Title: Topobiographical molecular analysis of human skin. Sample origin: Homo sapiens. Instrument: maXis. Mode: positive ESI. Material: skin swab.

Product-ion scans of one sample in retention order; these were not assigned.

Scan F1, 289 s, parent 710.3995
m/e:
155.071, 158.110, 189.103, 217.107, 220.096, 288.288, 289.183, 297.137, 309.142, 365.135, 366.140, 367.143, 367.177, 389.167, 693.341, 694.330, 707.380, 707.900
norm. int.:
132, 83, 83, 179, 93, 248, 83, 86, 86, 1000, 457, 152, 136, 106, 113, 89, 83, 86

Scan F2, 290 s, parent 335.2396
m/e:
106.039, 137.092, 143.041, 149.058, 150.063, 159.097, 161.135, 227.095, 237.145, 241.106, 248.993, 251.159, 278.177, 291.135, 293.062, 316.282, 333.167, 333.205
norm. int.:
145, 140, 135, 425, 414, 135, 124, 155, 124, 124, 145, 254, 150, 124, 140, 161, 161, 1000

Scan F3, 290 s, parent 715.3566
m/e:
91.056, 131.079, 133.085, 187.115, 235.111, 277.905, 288.295, 320.196, 346.222, 352.197, 362.196, 369.173, 451.536, 463.199, 532.110, 585.096, 603.012, 610.579
norm. int.:
660, 489, 489, 489, 574, 574, 1000, 511, 489, 638, 489, 511, 681, 511, 532, 617, 553, 681

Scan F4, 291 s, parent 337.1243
m/e:
107.075, 155.107, 176.154, 193.083, 194.093, 207.145, 232.135, 259.172, 263.083, 281.066, 285.067, 288.124, 295.142, 297.072, 314.148, 317.289, 319.208, 335.220
norm. int.:
295, 269, 321, 269, 295, 269, 295, 269, 269, 321, 321, 321, 269, 295, 269, 282, 295, 1000

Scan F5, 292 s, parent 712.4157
m/e:
101.063, 109.068, 111.044, 155.070, 157.084, 173.079, 201.111, 261.132, 263.147, 355.173, 417.221, 433.209, 434.206, 479.244, 633.304, 649.300, 695.351, 696.352
norm. int.:
249, 208, 468, 642, 231, 231, 387, 370, 699, 237, 202, 1000, 491, 480, 272, 301, 647, 289

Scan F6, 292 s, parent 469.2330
m/e:
105.070, 119.087, 135.081, 145.105, 149.094, 195.094, 209.130, 261.111, 288.130, 291.186, 295.228, 319.169, 335.197, 337.049, 340.152, 369.112, 387.285, 409.189
norm. int.:
776, 572, 551, 490, 1000, 572, 469, 877, 490, 469, 714, 531, 469, 592, 572, 469, 490, 490

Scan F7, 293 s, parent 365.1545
m/e:
110.071, 137.097, 147.081, 154.980, 156.075, 160.993, 163.028, 199.083, 227.053, 243.100, 252.216, 284.195, 301.178, 320.274, 323.088, 328.666, 363.179, 363.218
norm. int.:
574, 371, 500, 482, 1000, 463, 371, 463, 389, 629, 445, 500, 426, 555, 463, 500, 408, 722

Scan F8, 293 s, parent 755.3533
m/e:
105.066, 128.066, 135.081, 165.091, 168.092, 195.119, 196.119, 253.162, 269.204, 282.010, 293.180, 300.223, 357.880, 428.234, 597.274, 619.346, 663.406, 700.355
norm. int.:
634, 634, 707, 610, 732, 829, 1000, 951, 634, 659, 659, 732, 659, 659, 683, 659, 634, 756

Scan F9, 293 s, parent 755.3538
m/e:
123.078, 190.083, 193.107, 247.054, 253.153, 275.158, 338.200, 377.963, 397.911, 433.998, 437.243, 455.212, 575.252, 592.255, 596.953, 611.277, 680.383, 685.438
norm. int.:
605, 628, 768, 558, 768, 1000, 628, 674, 651, 674, 605, 674, 814, 628, 582, 582, 628, 768

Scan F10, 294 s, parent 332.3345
m/e:
105.034, 121.068, 125.062, 125.093, 135.121, 136.075, 149.060, 150.065, 188.145, 192.106, 223.110, 235.217, 264.285, 277.215, 279.230, 294.280, 295.288, 315.227
norm. int.:
312, 82, 82, 79, 86, 86, 1000, 250, 79, 95, 86, 95, 79, 82, 132, 257, 125, 92

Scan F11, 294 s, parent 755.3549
m/e:
132.089, 141.067, 151.070, 153.071, 167.087, 169.104, 177.097, 181.094, 211.140, 253.158, 337.199, 395.177, 442.251, 565.680, 682.735, 695.284, 711.153, 720.879
norm. int.:
500, 525, 359, 346, 385, 474, 359, 564, 551, 1000, 346, 500, 346, 410, 385, 461, 346, 372

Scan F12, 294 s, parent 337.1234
m/e:
105.034, 109.064, 121.101, 127.079, 178.165, 193.128, 213.158, 218.007, 234.024, 245.083, 257.163, 279.113, 308.095, 319.190, 329.135, 330.182, 334.183, 335.220
norm. int.:
226, 217, 198, 217, 236, 198, 217, 208, 198, 264, 189, 226, 226, 226, 208, 255, 208, 1000
